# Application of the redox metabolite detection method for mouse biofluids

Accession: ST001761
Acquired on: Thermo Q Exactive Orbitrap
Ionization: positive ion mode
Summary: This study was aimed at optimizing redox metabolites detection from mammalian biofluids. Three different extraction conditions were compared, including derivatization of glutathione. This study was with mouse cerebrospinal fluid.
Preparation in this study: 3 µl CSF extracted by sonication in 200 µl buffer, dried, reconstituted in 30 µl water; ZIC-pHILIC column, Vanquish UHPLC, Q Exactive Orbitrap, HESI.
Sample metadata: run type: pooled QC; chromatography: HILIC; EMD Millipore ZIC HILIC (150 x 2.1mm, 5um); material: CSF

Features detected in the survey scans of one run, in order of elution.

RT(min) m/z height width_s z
19.78 181.122 3.0e4 57 -
19.78 772.283 3.0e4 32 2
19.78 759.220 2.9e4 23 -
19.78 721.775 2.7e4 38 -
19.78 923.683 2.4e4 15 -
19.80 91.054 2.7e4 14 -
19.80 280.162 2.4e4 21 -
19.83 674.836 4.7e4 41 -
19.83 899.728 4.1e4 39 -
19.83 901.700 3.9e4 47 -
19.83 895.782 3.7e4 42 -
19.83 404.886 2.7e4 12 -
19.83 677.310 2.5e4 33 -
19.85 875.774 9.2e4 50 -
19.85 625.800 7.6e4 17 -
19.85 835.756 7.0e4 47 -
19.85 912.693 3.6e4 53 -
19.85 730.293 3.2e4 12 -
19.85 879.718 2.5e4 35 -
19.88 686.199 2.7e4 17 -
19.88 115.075 2.7e4 15 -
19.88 316.905 2.6e4 32 -
19.88 699.293 2.3e4 21 -
19.90 857.736 2.8e4 12 -
19.90 679.770 2.6e4 20 -
19.90 752.761 2.3e4 14 -
19.90 666.321 2.2e4 8 -
19.90 635.319 2.2e4 12 -
19.93 498.830 6.9e4 20 -
19.93 659.274 3.1e4 38 -
19.93 203.223 2.4e4 14 -
19.93 166.107 1.8e4 14 -
19.95 626.788 5.5e4 27 -
19.95 524.836 4.2e4 18 -
19.95 690.762 3.9e4 15 -
19.95 657.776 2.5e4 8 -
19.95 696.770 2.4e4 8 -
19.98 763.749 3.0e4 9 -
19.98 146.980 2.5e4 30 -
19.98 399.250 2.4e4 11 -
